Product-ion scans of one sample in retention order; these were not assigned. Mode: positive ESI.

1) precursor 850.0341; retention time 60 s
top [over 50%]:
808.0080
high [20 to 50%]:
299.9221, 329.2318, 523.9737, 543.9702, 549.8582, 563.9722, 806.9139, 808.9954
mid [5 to 20%]:
276.9676, 335.9650, 460.9814, 496.8482, 603.9882, 655.9688, 675.9952, 695.9828, 807.8867

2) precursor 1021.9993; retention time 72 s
top [over 50%]:
943.9915
high [20 to 50%]:
437.9819, 442.4920, 528.5031, 545.4799, 635.8000, 709.3890, 784.6528, 824.0215, 944.8967, 944.9928, 945.9887
mid [5 to 20%]:
445.5074, 527.0125, 755.8912, 825.4905, 889.9595, 946.0313

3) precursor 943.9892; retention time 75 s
top [over 50%]:
101.0055, 943.9941
high [20 to 50%]:
265.1261, 287.1457, 302.9943, 424.4876, 442.6805, 503.8871, 507.8398, 607.9176, 632.7068, 653.9540, 712.7486, 785.6957, 815.0078, 841.6317
mid [5 to 20%]:
639.6244, 805.6255

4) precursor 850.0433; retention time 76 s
top [over 50%]:
808.0046
high [20 to 50%]:
215.9695, 247.9333, 250.9385, 307.1346, 323.2677, 431.9629, 456.7691, 472.9292, 504.7720, 543.9489, 563.9875, 585.2549, 648.8691, 656.0170, 695.9829, 771.9872, 808.9986

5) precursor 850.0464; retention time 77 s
top [over 50%]:
319.9232, 543.9780, 808.0046, 808.9828
high [20 to 50%]:
130.0666, 245.9379, 248.9214, 256.9678, 276.9709, 480.8525, 563.9579, 593.7646, 601.6766, 656.7051, 675.9590, 676.0073, 759.0681, 810.1339

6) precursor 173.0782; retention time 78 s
top [over 50%]:
138.9569
high [20 to 50%]:
128.0587, 156.9763
mid [5 to 20%]:
137.7855, 146.2415

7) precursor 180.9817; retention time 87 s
top [over 50%]:
97.9694
high [20 to 50%]:
101.0035
mid [5 to 20%]:
130.5756

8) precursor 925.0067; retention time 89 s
top [over 50%]:
922.0096
high [20 to 50%]:
923.0121
mid [5 to 20%]:
565.9581, 677.9699, 789.9995
low [up to 5%]:
249.9222, 250.9017, 433.9364, 545.9788, 657.9769, 678.9667, 791.0007, 921.4016

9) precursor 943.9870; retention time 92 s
top [over 50%]:
943.9941
high [20 to 50%]:
161.0195, 371.8002, 426.9805, 486.8727, 525.9394, 553.5048, 567.0964, 626.7684, 638.7037, 655.0948, 707.5880, 789.8521, 824.2789, 863.9445, 869.9278, 901.9999, 922.0150

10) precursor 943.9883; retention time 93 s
top [over 50%]:
943.9926
high [20 to 50%]:
135.0021, 429.8807, 458.4808, 480.9881, 494.7743, 556.9142, 591.8895, 683.7714, 683.9223, 711.2457, 721.1422, 744.8402, 752.8465, 789.9750, 877.7409, 902.0058, 922.0391

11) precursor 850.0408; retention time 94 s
top [over 50%]:
143.9996, 166.9577, 300.9293, 461.8362, 808.0049
high [20 to 50%]:
151.8469, 214.9760, 216.9530, 227.9238, 236.9631, 248.9182, 303.9094, 339.9530, 605.7990, 675.9928, 676.9906, 808.9634, 809.0203

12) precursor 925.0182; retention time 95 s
top [over 50%]:
922.0061
high [20 to 50%]:
923.0095
mid [5 to 20%]:
565.9562, 677.9747, 789.9939
low [up to 5%]:
239.0388, 321.9277, 362.9343, 411.9348, 426.3962, 433.9439, 453.9510, 523.9460, 545.9500, 566.9577, 678.9785, 790.9803, 791.0458

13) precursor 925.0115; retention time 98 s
top [over 50%]:
922.0077
high [20 to 50%]:
923.0189
mid [5 to 20%]:
321.9293, 453.9518, 677.9721, 789.9874, 791.0029
low [up to 5%]:
166.0255, 247.9344, 287.9927, 342.9265, 433.9409, 565.9608, 566.9620, 678.9769, 697.0541, 922.1814, 923.1241

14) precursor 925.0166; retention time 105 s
top [over 50%]:
922.0089
high [20 to 50%]:
923.0103
mid [5 to 20%]:
256.9649, 321.9286, 453.9586, 545.9666, 677.9801, 789.9925
low [up to 5%]:
227.9248, 320.9140, 431.9591, 565.9713, 566.9462, 655.9757, 657.9822, 678.9813, 790.9902, 922.1859

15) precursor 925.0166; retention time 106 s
top [over 50%]:
922.0116
high [20 to 50%]:
923.0118
mid [5 to 20%]:
565.9701, 677.9761, 789.9922
low [up to 5%]:
175.9891, 229.9279, 245.9296, 250.9114, 321.9309, 453.9464, 454.9323, 545.9536, 586.9323, 655.9842, 657.9822, 790.9971, 921.7482

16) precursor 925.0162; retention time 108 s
top [over 50%]:
922.0082
high [20 to 50%]:
923.0143
mid [5 to 20%]:
677.9833, 678.9791, 789.9920
low [up to 5%]:
321.9314, 341.9387, 413.9337, 431.9447, 451.9515, 453.9498, 565.9631, 566.9675, 586.9613, 657.9636, 790.9907, 922.1751

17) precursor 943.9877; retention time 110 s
top [over 50%]:
316.9117, 421.9777, 900.2493, 943.9789
high [20 to 50%]:
451.4844, 498.4969, 517.9139, 594.0608, 648.7020, 654.3513, 662.9326, 665.6770, 677.9696, 680.7094, 684.1276, 787.9233, 901.9998, 908.8271

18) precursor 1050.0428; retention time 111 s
top [over 50%]:
129.0498, 220.9351
high [20 to 50%]:
114.1006, 114.9312, 115.0379, 126.0286, 131.0492, 175.0439, 404.4840, 608.7964, 657.9506, 708.6790, 717.6616, 782.7863, 803.9543, 850.6519, 1005.9183, 1005.9625

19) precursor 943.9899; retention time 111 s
top [over 50%]:
943.9961
high [20 to 50%]:
309.8895
mid [5 to 20%]:
428.5241, 430.8676, 432.2030, 435.8312, 498.4814, 507.4901, 545.9543, 592.7034, 597.7777, 677.9704, 709.7444, 821.1618, 887.9600, 901.9043, 901.9940, 902.9626

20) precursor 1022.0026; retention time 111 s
top [over 50%]:
943.9986
high [20 to 50%]:
562.8434, 611.4611, 776.7784, 893.6091, 901.5875, 937.5452, 942.2706, 945.9863
mid [5 to 20%]:
755.7437, 776.3679, 871.5781, 889.5739, 931.9530, 944.9765, 948.1362

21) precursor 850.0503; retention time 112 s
top [over 50%]:
807.9986
high [20 to 50%]:
182.9657, 247.9397, 312.9593, 316.7558, 369.9603, 391.9337, 446.7435, 467.7883, 563.9725, 583.7971, 612.8055, 675.3972, 675.9609, 675.9980, 676.9913, 807.8644, 809.0055

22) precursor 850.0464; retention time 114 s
top [over 50%]:
808.0076
high [20 to 50%]:
101.9921, 150.9288, 254.9620, 411.9597, 472.9468, 503.2308, 543.9612, 544.9783, 563.9349, 564.9610, 630.8162, 635.9755, 655.9614, 656.9863, 809.0067, 809.9818
mid [5 to 20%]:
810.0384

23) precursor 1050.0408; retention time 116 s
top [over 50%]:
126.0285, 129.0510, 1005.9240
high [20 to 50%]:
294.2104, 300.9018, 671.3063, 707.7198, 762.7079, 820.5624, 904.6493, 923.1569, 942.6156
mid [5 to 20%]:
851.6907, 911.0119, 912.0936, 921.9902, 927.9404, 973.5965

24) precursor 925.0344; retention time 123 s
top [over 50%]:
922.0107
high [20 to 50%]:
923.0114
mid [5 to 20%]:
565.9617, 677.9711, 789.9980
low [up to 5%]:
95.0083, 175.9868, 229.9266, 321.9261, 361.9399, 453.9581, 563.9536, 657.9759, 678.9758, 714.8918, 790.9934, 922.1834, 922.5228

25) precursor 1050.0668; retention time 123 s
top [over 50%]:
129.0495
high [20 to 50%]:
562.6074, 745.5521, 784.0399, 827.9457, 834.9703, 873.8124, 1006.0068
mid [5 to 20%]:
306.8662, 641.6428, 656.7872, 725.5639, 755.6562, 772.6844, 922.0272

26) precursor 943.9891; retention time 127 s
top [over 50%]:
943.9970
high [20 to 50%]:
442.9820, 507.4766, 512.7585, 619.9058, 655.4462, 874.7949, 879.3454
mid [5 to 20%]:
135.0043, 245.1115, 540.7488, 571.6697, 621.9542, 669.9614, 677.9650, 703.6332, 790.9933, 900.6971

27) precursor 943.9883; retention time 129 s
top [over 50%]:
380.4156, 943.9842
high [20 to 50%]:
210.0237, 442.9740, 526.1770, 537.8511, 546.0755, 641.8265, 657.9725, 680.7150, 704.8433, 740.7506, 835.6667, 859.4753
mid [5 to 20%]:
674.4927, 715.7065, 805.7109, 924.1259

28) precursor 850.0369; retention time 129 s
top [over 50%]:
808.0132
high [20 to 50%]:
319.8915, 334.8644, 401.8426, 441.0073, 487.6769, 543.9474, 606.7948, 630.8513, 675.9718, 676.0081, 681.7592, 684.3340, 709.3683, 792.3268, 805.1912, 807.9270, 808.9778

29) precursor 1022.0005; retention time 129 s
top [over 50%]:
943.9995
high [20 to 50%]:
169.0424, 718.9369, 768.7838, 909.2897, 944.0656
mid [5 to 20%]:
501.9191, 599.8236, 735.5648, 770.7165, 917.9467, 938.3320, 944.9769, 948.9948, 995.9698, 1013.8884
low [up to 5%]:
506.7061

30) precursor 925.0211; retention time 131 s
top [over 50%]:
922.0099
high [20 to 50%]:
923.0105
mid [5 to 20%]:
565.9634, 677.9814, 789.9955
low [up to 5%]:
149.9531, 248.9124, 321.9323, 330.9607, 413.4034, 433.9391, 451.9587, 454.9338, 545.9493, 563.9498, 678.9857, 790.9992

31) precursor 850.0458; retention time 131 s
top [over 50%]:
807.9911
high [20 to 50%]:
319.9272, 321.9028, 349.9899, 410.9425, 442.0153, 566.4239, 649.7116, 655.9666, 673.7589, 809.0010
mid [5 to 20%]:
154.9977, 182.9631, 388.9804, 431.9592, 472.9426, 675.9882, 810.0386

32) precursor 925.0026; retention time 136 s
top [over 50%]:
922.0092
high [20 to 50%]:
923.0108
mid [5 to 20%]:
565.9620, 677.9733, 789.9880
low [up to 5%]:
175.9917, 247.9346, 297.3494, 319.9447, 321.9293, 433.9399, 453.9528, 566.9393, 657.9756, 678.9730, 679.9924, 922.7614, 924.9945

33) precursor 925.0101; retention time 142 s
top [over 50%]:
922.0072
high [20 to 50%]:
923.0177
mid [5 to 20%]:
677.9801, 678.9702, 789.9907
low [up to 5%]:
166.0308, 229.9284, 247.9296, 433.9523, 453.9523, 454.9407, 565.9860, 657.9604, 790.9761, 808.9984, 922.1369, 923.1232, 925.0116

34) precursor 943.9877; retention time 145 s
top [over 50%]:
943.9839
high [20 to 50%]:
226.9605, 246.8377, 348.9069, 386.4758, 508.0058, 545.9636, 586.7823, 587.8000, 613.6728, 622.8132, 643.2387, 674.2493, 724.4008, 742.3002, 861.6234, 881.3533, 901.9998

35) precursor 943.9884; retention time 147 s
top [over 50%]:
943.9888
high [20 to 50%]:
404.4880, 424.4795, 544.5043, 565.9310, 623.1114, 783.1484, 902.0119
mid [5 to 20%]:
397.2236, 415.1978, 448.9927, 553.4158, 645.6995, 646.1497, 677.9548, 744.7642, 805.9252, 928.6082

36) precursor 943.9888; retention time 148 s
top [over 50%]:
943.9946
high [20 to 50%]:
274.0570, 277.1067, 395.8520, 454.2415, 475.5512, 480.4815, 489.4800, 523.4589, 545.9493, 730.7192, 771.0140, 937.0692
mid [5 to 20%]:
509.9004, 620.6788, 728.6170, 791.0154, 921.9781

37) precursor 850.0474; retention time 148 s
top [over 50%]:
808.0009
high [20 to 50%]:
106.0252, 330.8697, 431.9297, 443.0070, 471.9470, 527.8304, 581.8795, 808.9829
mid [5 to 20%]:
328.9572, 388.9877, 547.4245, 583.9601, 624.7515, 674.6624, 676.0057, 749.7202, 848.0179

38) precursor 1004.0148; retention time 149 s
top [over 50%]:
943.9887
high [20 to 50%]:
171.0979, 467.1511, 498.4953, 509.8959, 534.8123, 651.7568, 769.9477, 777.7711, 789.9913, 799.7832, 830.0024, 944.1561, 944.9946, 945.9978
mid [5 to 20%]:
142.0597

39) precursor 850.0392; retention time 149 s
top [over 50%]:
808.0020
high [20 to 50%]:
248.9150, 390.8111, 554.2255, 635.9666, 693.9889, 808.9815
mid [5 to 20%]:
175.9851, 245.9377, 256.9804, 481.8085, 501.9762, 543.9555, 587.8429, 617.4646, 655.9553, 675.9967, 810.0089

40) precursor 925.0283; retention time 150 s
top [over 50%]:
922.0093
high [20 to 50%]:
923.0131
mid [5 to 20%]:
677.9798, 789.9941
low [up to 5%]:
238.9558, 433.9429, 434.9365, 565.9609, 657.9442, 678.0449, 678.9719, 790.9971, 921.8205

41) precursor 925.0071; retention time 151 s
top [over 50%]:
922.0123
high [20 to 50%]:
923.0130
mid [5 to 20%]:
565.9642, 677.9728, 789.9943
low [up to 5%]:
319.9264, 321.9286, 341.9431, 451.9518, 453.9352, 454.9302, 678.9915, 790.9872, 808.0180, 922.2380

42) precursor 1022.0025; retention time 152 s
top [over 50%]:
421.8060, 943.9964
high [20 to 50%]:
100.9996, 341.9820, 452.8684, 521.7666, 539.0054, 572.9984, 677.7734, 723.7047, 750.6692, 790.0422, 800.8029, 828.6732, 890.7496, 921.9606, 945.9984, 1016.9637

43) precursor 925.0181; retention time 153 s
top [over 50%]:
922.0095
high [20 to 50%]:
923.0119
mid [5 to 20%]:
433.9512, 565.9623, 677.9717, 789.9870, 790.9922
low [up to 5%]:
185.9527, 247.9337, 321.9286, 339.9348, 439.9900, 453.9508, 454.9235, 454.9674, 657.9675, 677.7320, 678.9747

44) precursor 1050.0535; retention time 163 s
top [over 50%]:
129.0500, 419.4951
high [20 to 50%]:
125.0005, 127.0270, 198.0779, 528.9511, 539.8416, 619.9351, 657.9449, 823.9351, 872.0532, 921.9958, 1005.9109, 1005.9763, 1046.9998
mid [5 to 20%]:
324.9982, 1006.9591, 1011.8851

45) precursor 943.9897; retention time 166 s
top [over 50%]:
943.9910
high [20 to 50%]:
283.1326, 287.9994, 335.9247, 433.4780, 437.9025, 479.8535, 487.7597, 498.9976, 538.6677, 607.6866, 674.9415, 677.9854, 692.8671, 783.4708, 800.6671, 910.7355
mid [5 to 20%]:
556.2657

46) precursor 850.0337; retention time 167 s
top [over 50%]:
807.9974
high [20 to 50%]:
135.0058, 245.9311, 248.0085, 268.9377, 436.9409, 457.2029, 525.3685, 525.9207, 543.9792, 560.8002, 573.7366, 675.9506, 676.0006, 767.9883, 780.3708, 803.7506, 809.0067

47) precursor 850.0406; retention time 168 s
top [over 50%]:
152.9994, 807.9927, 808.9918
high [20 to 50%]:
155.9779, 171.0016, 465.9386, 572.8453, 577.7863, 584.0176, 591.6517, 648.7115, 675.9708, 694.0018, 722.9866, 800.7908, 805.9583, 809.0313, 809.9919

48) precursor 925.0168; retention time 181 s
top [over 50%]:
922.0101
high [20 to 50%]:
923.0112
mid [5 to 20%]:
229.9193, 565.9579, 677.9797, 789.9852
low [up to 5%]:
214.2732, 250.9123, 321.9339, 342.9373, 433.9431, 451.9662, 453.9553, 545.9658, 657.9808, 675.9647, 678.9761, 790.9886

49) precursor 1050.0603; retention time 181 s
top [over 50%]:
129.0541
high [20 to 50%]:
130.9397, 365.0988, 469.1276, 476.7628, 487.0873, 546.7493, 555.8996, 716.7495, 760.4667, 768.6556, 861.5701, 907.0870, 921.9476, 922.0443, 946.0832, 1005.9110, 1014.9391

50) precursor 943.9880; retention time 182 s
top [over 50%]:
943.9828
high [20 to 50%]:
199.0596, 321.2632, 416.9189, 425.3696, 492.0374, 663.1014, 732.7113, 761.4938, 829.9739
mid [5 to 20%]:
574.7432, 607.6918, 653.0279, 789.9635, 897.3073, 903.6799, 929.6329
low [up to 5%]:
220.9764

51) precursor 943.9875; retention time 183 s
top [over 50%]:
943.9873
high [20 to 50%]:
197.0764, 261.1998, 428.7834, 755.1906, 802.6451, 852.0160, 921.9720
mid [5 to 20%]:
176.0617, 414.9095, 584.8743, 591.9327, 596.3183, 684.6872, 779.7261, 840.5115, 891.6036, 903.0037

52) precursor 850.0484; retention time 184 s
top [over 50%]:
807.9855, 809.0157
high [20 to 50%]:
119.1536, 227.9209, 232.0106, 245.9534, 269.9506, 301.2195, 386.1039, 432.9395, 451.9579, 471.9556, 583.7773, 590.8727, 635.9247, 655.9688, 784.7304, 808.1296

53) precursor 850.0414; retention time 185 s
top [over 50%]:
315.0010, 319.9303, 659.9376, 808.0134, 809.0351
high [20 to 50%]:
446.7894, 452.0128, 490.7975, 585.8566, 599.7448, 630.8405, 659.7330, 663.8856, 676.0020, 693.9856, 807.9982, 808.9926, 810.0170

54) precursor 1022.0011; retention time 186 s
top [over 50%]:
107.9697, 943.9828, 944.9811
high [20 to 50%]:
268.0734, 433.8510, 455.2726, 459.2435, 510.5341, 561.2715, 643.8641, 656.7711, 680.7762, 753.7689, 756.7280, 867.6388, 999.9293, 1003.9172, 1004.9517

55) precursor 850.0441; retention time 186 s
top [over 50%]:
807.9962, 809.0092
high [20 to 50%]:
132.9814, 313.8750, 439.7661, 462.9917, 481.9877, 491.7635, 514.9282, 519.8129, 563.9672, 565.6463, 567.1526, 637.7628, 642.7435, 675.9655, 695.9854, 759.9892

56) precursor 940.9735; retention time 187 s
top [over 50%]:
134.9973, 249.8989, 415.9113, 433.4945, 442.4958, 451.5178, 461.8532, 469.7787, 546.8330, 568.8128, 630.7453, 656.7864, 752.7638, 754.8293, 763.2739, 901.9750
high [20 to 50%]:
683.7498, 829.5892

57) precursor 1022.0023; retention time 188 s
top [over 50%]:
943.9769
high [20 to 50%]:
96.0997, 219.0779, 363.2149, 398.1996, 438.8608, 440.7767, 526.5049, 539.1342, 617.6575, 652.7732, 702.8408, 723.6824, 735.1696, 804.4558, 817.3212, 947.9941, 984.0259

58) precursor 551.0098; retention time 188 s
top [over 50%]:
115.9648, 244.9212
high [20 to 50%]:
133.9817, 201.0724, 304.8678, 315.8775, 360.9652, 403.9113, 498.4596, 523.9642
mid [5 to 20%]:
525.8840

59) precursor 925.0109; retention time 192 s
top [over 50%]:
922.0094
high [20 to 50%]:
923.0146
mid [5 to 20%]:
321.9272, 565.9639, 677.9764, 678.9792, 789.9888
low [up to 5%]:
198.9191, 236.9597, 247.9357, 341.9398, 431.9460, 433.9401, 453.9505, 473.9574, 545.9705, 566.9666, 790.9940

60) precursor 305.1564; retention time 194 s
top [over 50%]:
128.9454, 148.0135, 151.9500, 156.0201, 158.9249, 163.8935, 209.0410, 264.9023

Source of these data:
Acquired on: maXis
Sample: material: natural product library compound MLS001075552; run type: standard; method: Bruker maXis qTOF, positive ESI, C18 reversed phase LC-MS/MS
Project: NIH Natural Products Library
